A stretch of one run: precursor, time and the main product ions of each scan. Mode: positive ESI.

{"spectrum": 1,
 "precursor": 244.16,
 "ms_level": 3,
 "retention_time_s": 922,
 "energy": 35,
 "peaks": [[146.9627, 100], [227.1165, 94], [129.9872, 12], [226.1351, 9]]}

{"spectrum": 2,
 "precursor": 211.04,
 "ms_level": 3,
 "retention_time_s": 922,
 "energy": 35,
 "peaks": [[183.0750, 100], [154.9146, 6], [69.8625, 3]]}

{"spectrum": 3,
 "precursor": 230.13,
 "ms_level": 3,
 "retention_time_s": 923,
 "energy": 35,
 "peaks": [[213.1483, 100], [133.0250, 21], [212.0665, 16], [115.9734, 9], [69.8040, 6]]}

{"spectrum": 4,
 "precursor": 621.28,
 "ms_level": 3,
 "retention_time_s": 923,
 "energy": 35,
 "peaks": [[328.2634, 100], [346.3057, 95], [259.0287, 33], [604.6015, 32], [603.0936, 28], [276.0996, 27], [474.2686, 27], [603.9401, 25], [457.4443, 13], [217.1534, 13], [282.1712, 11], [241.2821, 11], [345.2588, 10], [456.5382, 10], [327.3562, 8], [298.3280, 8], [586.3443, 8], [188.0573, 7], [439.1104, 7], [301.1243, 7], [522.9454, 5], [283.3177, 5], [300.4807, 4], [363.9160, 3], [554.3817, 3], [501.2718, 3], [198.9207, 3], [360.3189, 2]]}

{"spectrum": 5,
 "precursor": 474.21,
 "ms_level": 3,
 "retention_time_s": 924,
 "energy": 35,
 "peaks": [[276.0828, 100], [354.9188, 59], [363.0546, 24], [456.1747, 18], [259.0717, 18], [457.1104, 17], [446.3100, 13], [345.1747, 13], [198.0730, 12], [346.2699, 4], [358.8307, 3], [169.9293, 2]]}

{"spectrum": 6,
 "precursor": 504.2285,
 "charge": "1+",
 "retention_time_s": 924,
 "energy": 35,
 "peaks": [[358.1322, 100], [260.1394, 61], [245.0876, 34], [486.2108, 30], [147.0195, 12], [469.2654, 7], [468.2863, 6], [330.0330, 5], [487.2519, 5], [243.0334, 4], [340.0620, 3], [217.0880, 3], [313.1546, 2]]}

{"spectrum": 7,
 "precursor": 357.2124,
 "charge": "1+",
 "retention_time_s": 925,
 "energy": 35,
 "peaks": [[244.1277, 100], [211.0312, 43], [146.9635, 21], [183.0794, 11], [340.2846, 8], [130.0022, 5], [339.3267, 3]]}

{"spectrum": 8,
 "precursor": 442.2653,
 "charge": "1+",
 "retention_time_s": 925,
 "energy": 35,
 "peaks": [[230.0985, 100], [213.1140, 4]]}

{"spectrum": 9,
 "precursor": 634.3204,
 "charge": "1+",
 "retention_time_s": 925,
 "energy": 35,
 "peaks": [[485.3974, 100], [519.4332, 50], [406.2776, 35], [467.3306, 28], [617.3453, 27], [278.2443, 16], [468.2607, 15], [599.2453, 14], [616.2567, 13], [357.1014, 13], [260.9912, 9], [598.2061, 7], [577.4639, 6], [339.3251, 6], [450.5240, 5], [590.4025, 5], [260.1656, 4], [371.4468, 3], [502.4047, 3], [562.0032, 2], [530.1158, 2], [529.1486, 2], [487.4457, 2], [434.4032, 2], [483.4644, 2], [511.4219, 2]]}

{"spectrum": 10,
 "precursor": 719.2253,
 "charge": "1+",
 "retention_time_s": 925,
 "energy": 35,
 "peaks": [[621.2761, 100], [474.2662, 54], [684.3266, 21], [603.3604, 19], [701.2603, 13], [346.2187, 11], [572.0884, 11], [586.4138, 9], [702.3417, 6], [276.1057, 5], [328.2689, 5], [443.2104, 4], [444.2623, 4], [666.2007, 4], [568.8682, 3], [589.5318, 3], [377.3271, 3], [258.9713, 3], [585.5632, 2]]}

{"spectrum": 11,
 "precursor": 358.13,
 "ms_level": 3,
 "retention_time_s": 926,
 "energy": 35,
 "peaks": [[245.0699, 100], [329.9142, 17], [340.2550, 8], [313.1468, 7], [298.2962, 3]]}

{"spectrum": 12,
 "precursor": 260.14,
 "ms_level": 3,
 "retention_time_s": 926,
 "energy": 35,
 "peaks": [[243.1663, 100], [146.9594, 68], [242.0303, 32], [226.1188, 10], [129.7844, 8], [225.2216, 6], [86.1699, 5], [215.1734, 3], [131.1279, 2]]}

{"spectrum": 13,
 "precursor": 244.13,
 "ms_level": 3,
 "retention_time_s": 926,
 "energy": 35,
 "peaks": [[147.0187, 100], [227.0773, 67], [129.9391, 13], [226.0165, 9]]}

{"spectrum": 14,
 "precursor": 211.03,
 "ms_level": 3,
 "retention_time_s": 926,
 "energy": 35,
 "peaks": [[183.0271, 100], [125.8200, 6], [165.1510, 3]]}

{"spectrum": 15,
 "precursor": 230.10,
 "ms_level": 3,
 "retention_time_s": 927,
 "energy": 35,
 "peaks": [[213.1425, 100], [133.0289, 24], [212.1180, 14], [115.9171, 9], [69.9649, 9]]}

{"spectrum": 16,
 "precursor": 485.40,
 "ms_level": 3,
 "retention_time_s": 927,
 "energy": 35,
 "peaks": [[468.3124, 100], [467.3677, 30], [370.3648, 15], [252.2100, 9], [257.2723, 9], [450.1797, 6], [205.3167, 5], [240.2269, 4], [363.2045, 4], [353.7596, 4], [200.9606, 3], [337.9995, 3], [293.9973, 3], [280.2485, 2], [398.3069, 2]]}

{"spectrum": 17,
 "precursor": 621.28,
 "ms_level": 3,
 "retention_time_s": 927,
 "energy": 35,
 "peaks": [[346.2473, 100], [328.2092, 73], [259.1376, 30], [276.2337, 27], [586.2543, 26], [217.2791, 19], [282.0322, 19], [474.3342, 17], [603.8021, 17], [457.3087, 16], [194.9951, 11], [189.1166, 10], [604.5668, 8], [298.2592, 6], [236.9064, 6], [179.0014, 6], [446.4999, 5], [258.2796, 4], [475.4780, 4], [315.3216, 4], [299.2280, 2], [345.1647, 2]]}

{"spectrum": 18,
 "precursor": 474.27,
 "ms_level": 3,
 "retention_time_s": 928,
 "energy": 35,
 "peaks": [[276.2057, 100], [457.1222, 71], [259.0408, 33], [446.1572, 25], [231.0058, 25]]}

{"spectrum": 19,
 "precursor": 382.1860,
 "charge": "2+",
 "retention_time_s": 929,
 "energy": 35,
 "peaks": [[373.2385, 100], [535.3442, 97], [616.3377, 31], [201.0798, 26], [229.0057, 25], [406.3149, 24], [339.9159, 20], [364.2587, 11], [596.5043, 10], [364.9758, 8], [278.1765, 7], [312.0758, 6], [148.0573, 5], [389.2963, 5], [599.4412, 4], [326.1770, 4], [294.7474, 4], [598.4973, 4], [536.3484, 3], [349.1555, 3], [517.4015, 3], [359.1949, 3], [519.3414, 2], [468.2811, 2], [578.6682, 2], [489.1305, 2], [358.3632, 2]]}

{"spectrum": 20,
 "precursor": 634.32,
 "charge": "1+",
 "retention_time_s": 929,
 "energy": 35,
 "peaks": [[485.4022, 100], [519.2815, 61], [406.1556, 37], [260.1853, 17], [467.3464, 17], [357.3669, 16], [617.3776, 12], [616.3873, 10], [468.2126, 9], [278.1645, 9], [599.4447, 7], [339.1987, 7], [261.0289, 6], [598.5731, 5], [488.1313, 3], [529.3959, 3], [449.3754, 3], [625.3844, 3], [222.0666, 2], [428.4051, 2], [441.9938, 2], [536.0477, 2]]}

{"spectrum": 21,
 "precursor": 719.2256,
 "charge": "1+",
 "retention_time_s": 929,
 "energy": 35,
 "peaks": [[621.3538, 100], [474.2421, 56], [701.1542, 16], [572.2657, 13], [684.2850, 13], [346.2994, 12], [603.3288, 11], [702.2861, 9], [586.4548, 8], [276.1765, 6], [328.1224, 6], [443.1696, 5], [444.1684, 5], [568.2582, 4], [645.9738, 4], [604.5215, 4], [446.0573, 3], [457.2679, 3]]}

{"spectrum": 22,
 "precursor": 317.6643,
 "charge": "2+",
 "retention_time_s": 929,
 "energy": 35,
 "peaks": [[406.2567, 100], [229.0399, 53], [308.8904, 34], [201.0029, 25], [294.7354, 21], [485.4321, 10], [270.7299, 3], [300.3687, 3], [389.3493, 2], [150.0170, 2], [278.2419, 2]]}

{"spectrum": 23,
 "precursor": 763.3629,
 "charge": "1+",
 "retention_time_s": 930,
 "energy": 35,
 "peaks": [[745.3774, 100], [648.4282, 62], [485.3730, 60], [616.3450, 46], [665.3336, 45], [599.4298, 34], [746.5607, 28], [519.4144, 26], [535.2358, 22], [614.4363, 21], [598.5312, 21], [389.0593, 16], [406.3135, 16], [596.5349, 16], [578.4199, 10], [581.3655, 9], [728.4886, 8], [540.1549, 7], [467.7800, 7], [468.5263, 7], [541.1562, 6], [670.5253, 6], [242.1655, 6], [580.2548, 5], [407.3431, 5], [358.1356, 5], [450.5090, 5], [390.3153, 5]]}

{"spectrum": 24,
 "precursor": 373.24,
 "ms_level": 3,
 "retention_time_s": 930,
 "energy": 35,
 "peaks": [[340.0634, 100], [278.0820, 42], [312.2277, 32], [326.1114, 24], [364.1849, 18], [261.4861, 13], [364.8927, 13], [150.0278, 7], [294.6466, 7], [229.1226, 7], [326.8142, 6], [359.5135, 5], [201.0803, 5], [243.1065, 4], [355.7548, 3], [335.3894, 3], [242.2720, 2], [321.4971, 2]]}

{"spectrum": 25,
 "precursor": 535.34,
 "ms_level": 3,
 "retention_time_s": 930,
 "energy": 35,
 "peaks": [[389.2889, 100], [407.2304, 49], [371.3158, 31], [517.4282, 24], [240.1418, 22], [390.1254, 22], [500.0324, 15], [222.2282, 13], [518.3707, 10], [242.0050, 9], [388.2805, 8], [370.3301, 6], [215.0272, 6], [257.0806, 5], [372.1255, 5], [501.0554, 4], [243.0395, 4], [340.0958, 3], [260.0408, 3], [231.9620, 3], [212.0303, 3], [482.4276, 3], [343.1205, 2], [195.0701, 2], [238.8299, 2]]}

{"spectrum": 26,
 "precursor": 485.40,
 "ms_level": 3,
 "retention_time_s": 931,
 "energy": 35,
 "peaks": [[468.3534, 100], [370.2164, 11], [398.1714, 9], [229.0360, 4], [223.3482, 3], [467.1212, 3], [293.9384, 3], [357.2286, 3], [450.6013, 2], [222.0366, 2]]}

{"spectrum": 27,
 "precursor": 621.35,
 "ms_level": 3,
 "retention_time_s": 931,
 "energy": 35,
 "peaks": [[328.2621, 100], [346.2903, 53], [276.1001, 28], [259.0654, 25], [345.5607, 23], [603.4122, 22], [217.0587, 20], [474.1674, 20], [604.3996, 15], [457.1213, 11], [586.4703, 6], [299.2082, 6], [300.3121, 6], [298.2269, 4], [291.9979, 4], [283.2236, 4], [188.9246, 4], [276.9395, 3], [407.2120, 3], [456.3262, 2], [439.2316, 2], [318.1232, 2]]}

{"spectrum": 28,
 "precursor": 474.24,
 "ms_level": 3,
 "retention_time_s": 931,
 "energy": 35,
 "peaks": [[276.0253, 100], [446.3156, 87], [457.3746, 56], [346.2152, 26], [345.6096, 23], [259.1060, 12], [363.2899, 11], [357.8462, 8], [412.2257, 6], [429.1796, 5], [311.3394, 4], [355.0646, 4], [327.1181, 4], [276.6948, 3], [329.1452, 2]]}

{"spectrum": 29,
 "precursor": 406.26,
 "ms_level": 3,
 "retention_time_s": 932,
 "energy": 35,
 "peaks": [[260.1645, 100], [278.0929, 96], [261.0676, 81], [389.3168, 20], [240.1892, 18], [239.2950, 16], [257.1333, 14], [388.4752, 9], [242.9436, 8], [214.9541, 3], [371.4277, 3], [222.0528, 3]]}

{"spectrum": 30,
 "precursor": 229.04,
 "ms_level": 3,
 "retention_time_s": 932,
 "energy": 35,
 "peaks": [[201.1033, 100]]}

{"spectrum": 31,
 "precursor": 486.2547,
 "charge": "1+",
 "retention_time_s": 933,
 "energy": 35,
 "peaks": [[373.3007, 100], [258.1176, 85], [276.1650, 41], [259.1316, 40], [468.2444, 20], [241.1468, 17], [339.3154, 14], [211.0093, 11], [226.1721, 5], [469.2767, 5], [321.1908, 5], [371.3941, 5], [440.4047, 3], [451.4069, 3], [183.0924, 3], [357.3192, 3], [442.4260, 2], [195.0522, 2], [356.3611, 2]]}

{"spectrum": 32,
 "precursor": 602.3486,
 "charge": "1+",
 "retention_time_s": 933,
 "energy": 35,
 "peaks": [[585.3995, 100], [584.4039, 93], [453.2838, 77], [471.3052, 71], [244.1338, 66], [375.2391, 59], [454.2993, 53], [325.2719, 42], [567.4162, 38], [489.4421, 38], [436.2465, 36], [343.2634, 32], [426.3909, 31], [357.1333, 31], [474.3079, 28], [566.4019, 26], [456.0858, 24], [226.0780, 22], [435.4106, 21], [411.3234, 18], [439.1329, 17], [443.3410, 17], [358.1691, 16], [242.9943, 16], [408.2958, 15], [556.3723, 15], [297.2216, 14], [484.1718, 12]]}

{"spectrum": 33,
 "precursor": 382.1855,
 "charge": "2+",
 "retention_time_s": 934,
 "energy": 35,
 "peaks": [[373.2136, 100], [535.3423, 86], [616.3350, 37], [201.1191, 26], [229.1157, 25], [406.3280, 20], [340.1312, 18], [364.3201, 11], [278.0944, 8], [596.4534, 8], [348.9341, 7], [373.8723, 6], [326.2441, 5], [389.2656, 4], [312.3370, 4], [358.1361, 4], [485.3447, 4], [148.0144, 4], [468.1660, 4], [517.4208, 3], [617.3893, 3], [365.2649, 3], [536.4371, 3], [359.2507, 3], [355.8141, 3], [375.2326, 2], [599.3317, 2], [506.2925, 2]]}

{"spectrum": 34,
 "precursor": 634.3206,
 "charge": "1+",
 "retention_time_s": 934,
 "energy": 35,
 "peaks": [[485.3768, 100], [519.3754, 59], [467.4227, 35], [278.2667, 27], [406.4391, 27], [617.5162, 14], [357.2887, 14], [599.4677, 14], [512.3447, 11], [584.9094, 9], [450.0406, 7], [529.4621, 6], [616.5236, 6], [260.1944, 6], [243.1059, 5], [222.1400, 5], [468.5648, 3], [502.4548, 3], [260.9279, 3], [572.1332, 3], [540.5084, 3], [428.0026, 3], [554.2499, 3], [574.6183, 2]]}

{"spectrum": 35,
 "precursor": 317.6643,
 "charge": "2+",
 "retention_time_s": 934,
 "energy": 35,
 "peaks": [[406.2577, 100], [228.9518, 57], [201.1129, 29], [308.8835, 24], [294.6559, 13], [485.3676, 12], [300.1718, 3], [149.9907, 3], [295.3292, 3], [389.1745, 3]]}

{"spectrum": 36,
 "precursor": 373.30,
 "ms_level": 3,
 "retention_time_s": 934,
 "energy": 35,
 "peaks": [[226.0938, 100], [356.2089, 55], [258.1267, 9], [276.0703, 9], [259.0011, 4], [198.1232, 3], [337.2271, 2], [208.9841, 2]]}

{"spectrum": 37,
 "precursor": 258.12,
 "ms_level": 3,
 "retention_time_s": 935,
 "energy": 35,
 "peaks": [[240.1084, 100], [212.0385, 81], [129.0475, 46], [83.0432, 21], [148.0195, 6], [214.0973, 3], [241.1919, 3], [111.0173, 2]]}

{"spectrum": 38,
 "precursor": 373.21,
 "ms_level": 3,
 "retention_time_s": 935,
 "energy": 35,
 "peaks": [[340.0938, 100], [326.2084, 78], [312.1104, 64], [364.2960, 37], [278.1036, 27], [260.8652, 21], [260.1234, 12], [147.8533, 10], [328.9289, 10], [227.1703, 9], [201.2937, 9], [322.0903, 8], [355.7484, 8], [365.0401, 6], [149.8623, 5], [367.7912, 4], [350.5592, 4], [149.1235, 3], [228.9990, 3], [354.4815, 3], [339.1312, 3], [349.3088, 3], [358.8803, 2]]}

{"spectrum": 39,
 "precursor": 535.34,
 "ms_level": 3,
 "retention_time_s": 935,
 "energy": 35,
 "peaks": [[389.2249, 100], [407.3724, 40], [240.2242, 35], [388.2717, 28], [517.7130, 28], [390.2447, 21], [518.4161, 19], [406.6825, 15], [239.2655, 14], [215.0712, 13], [257.2623, 12], [222.1306, 11], [241.9804, 7], [194.2406, 7], [371.3193, 7], [501.3040, 6], [259.9556, 6], [342.0048, 5], [370.1860, 5], [320.4119, 4], [205.0486, 3], [243.1844, 2], [258.4453, 2]]}

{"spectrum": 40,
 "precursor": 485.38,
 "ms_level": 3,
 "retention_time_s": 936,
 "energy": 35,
 "peaks": [[468.4148, 100], [467.3193, 52], [450.5274, 14], [252.2581, 13], [370.5341, 9], [321.1221, 8], [339.3683, 6], [168.9102, 4], [201.0703, 3], [424.3192, 3], [296.2208, 3], [357.4254, 2], [451.3037, 2]]}

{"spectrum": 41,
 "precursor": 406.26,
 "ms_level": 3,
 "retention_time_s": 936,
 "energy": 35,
 "peaks": [[260.1316, 100], [278.1776, 92], [261.1242, 89], [239.1728, 21], [257.1827, 20], [389.3586, 19], [240.1697, 14], [371.3423, 13], [128.9661, 7], [370.2729, 7], [388.1740, 6], [222.1547, 6], [243.1812, 5], [215.1611, 3], [167.0728, 3], [372.3704, 2], [258.3068, 2]]}

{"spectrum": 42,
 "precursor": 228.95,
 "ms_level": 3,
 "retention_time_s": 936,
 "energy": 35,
 "peaks": [[201.1442, 100]]}

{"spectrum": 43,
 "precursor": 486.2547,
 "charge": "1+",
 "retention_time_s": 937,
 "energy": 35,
 "peaks": [[373.3145, 100], [258.1135, 80], [259.0376, 54], [276.1710, 37], [241.1103, 22], [468.2487, 19], [469.3893, 17], [339.2231, 17], [371.2618, 12], [356.3022, 6], [210.9683, 5], [244.2715, 3], [355.1361, 3], [213.0943, 3], [357.1631, 3], [321.3104, 3], [399.2769, 2], [451.4165, 2], [194.9522, 2]]}

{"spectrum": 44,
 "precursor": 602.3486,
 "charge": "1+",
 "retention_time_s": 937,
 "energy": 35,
 "peaks": [[585.4959, 100], [584.4636, 98], [454.2509, 70], [471.3516, 69], [244.0973, 67], [453.3333, 65], [375.2351, 43], [489.3781, 38], [436.3220, 37], [343.1877, 35], [474.2529, 35], [357.1951, 33], [567.3905, 33], [226.0460, 27], [443.3489, 26], [556.3850, 25], [456.2166, 25], [325.2521, 23], [408.3423, 22], [426.4776, 20], [243.0517, 18], [339.3327, 17], [566.3543, 17], [439.4098, 16], [425.6649, 16], [358.3195, 15], [435.4573, 11], [341.2426, 11]]}

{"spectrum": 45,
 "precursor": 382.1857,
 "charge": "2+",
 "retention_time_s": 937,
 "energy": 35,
 "peaks": [[535.3408, 100], [373.2256, 84], [616.3241, 38], [228.9684, 30], [201.1266, 25], [406.2748, 18], [340.0637, 15], [596.4318, 9], [147.9887, 8], [364.9003, 8], [278.1417, 8], [312.1093, 8], [373.9347, 8], [364.1136, 7], [389.2421, 5], [599.4279, 4], [326.1957, 4], [517.2535, 4], [348.9777, 4], [485.3990, 3], [468.3225, 3], [598.4382, 3], [279.1467, 3], [518.7409, 3], [578.4665, 3], [536.4868, 3], [617.3961, 3], [658.4460, 2]]}

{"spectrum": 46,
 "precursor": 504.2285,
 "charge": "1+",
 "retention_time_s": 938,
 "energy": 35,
 "peaks": [[359.0519, 100], [260.1581, 86], [358.0490, 84], [487.2330, 67], [261.2530, 36], [245.0636, 27], [246.1224, 24], [147.0462, 23], [486.3100, 17], [469.4107, 13], [331.0568, 10], [488.2741, 8], [470.2230, 8], [148.0327, 6], [468.6529, 5], [243.1178, 4], [244.2182, 4], [329.9364, 4], [409.3594, 3], [242.1243, 3], [313.3517, 2], [389.0958, 2]]}

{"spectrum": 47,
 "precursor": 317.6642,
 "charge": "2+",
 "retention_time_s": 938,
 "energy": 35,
 "peaks": [[406.2605, 100], [229.0558, 53], [201.0782, 26], [308.9024, 22], [294.5882, 18], [485.4263, 12], [270.6249, 3], [300.2225, 3], [389.1259, 2], [149.9391, 2]]}

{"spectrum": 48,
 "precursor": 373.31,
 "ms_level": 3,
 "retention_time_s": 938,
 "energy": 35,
 "peaks": [[226.0433, 100], [356.3112, 44], [276.1407, 13], [355.4656, 11], [198.2426, 5], [259.0410, 4]]}

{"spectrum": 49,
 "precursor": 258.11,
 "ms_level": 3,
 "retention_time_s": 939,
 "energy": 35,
 "peaks": [[240.0728, 100], [212.1803, 98], [128.9557, 50], [82.9318, 17], [111.2996, 3], [147.5216, 2]]}

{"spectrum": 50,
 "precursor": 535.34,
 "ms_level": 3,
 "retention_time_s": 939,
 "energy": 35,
 "peaks": [[389.1809, 100], [518.2504, 61], [407.3364, 44], [388.2481, 38], [239.2417, 32], [517.3962, 27], [371.3263, 21], [240.0469, 20], [260.1268, 19], [370.3543, 16], [242.2324, 13], [500.2724, 13], [243.0036, 11], [390.2653, 10], [222.1845, 10], [257.3138, 10], [372.2416, 7], [279.0781, 5], [205.1665, 4], [184.0420, 3], [167.1551, 3], [406.2910, 3], [176.8652, 2], [499.2792, 2], [344.0184, 2]]}

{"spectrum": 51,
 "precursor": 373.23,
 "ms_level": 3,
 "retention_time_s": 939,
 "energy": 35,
 "peaks": [[340.1530, 100], [326.0611, 60], [364.4762, 42], [278.2123, 32], [359.4331, 30], [312.1581, 17], [229.0585, 17], [349.7526, 16], [317.4600, 16], [260.2932, 12], [339.5390, 11], [129.1475, 9], [270.7948, 7], [150.1264, 7], [355.5974, 7], [350.4958, 7], [330.1113, 3], [245.2000, 3], [327.4388, 2], [298.6985, 2]]}

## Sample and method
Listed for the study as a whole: food metagenome, blank sample
MS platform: LTQ-FT (Thermo Fisher Scientific)
Sample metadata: organism: food metagenome; food: Cheeses (processed)
Dataset: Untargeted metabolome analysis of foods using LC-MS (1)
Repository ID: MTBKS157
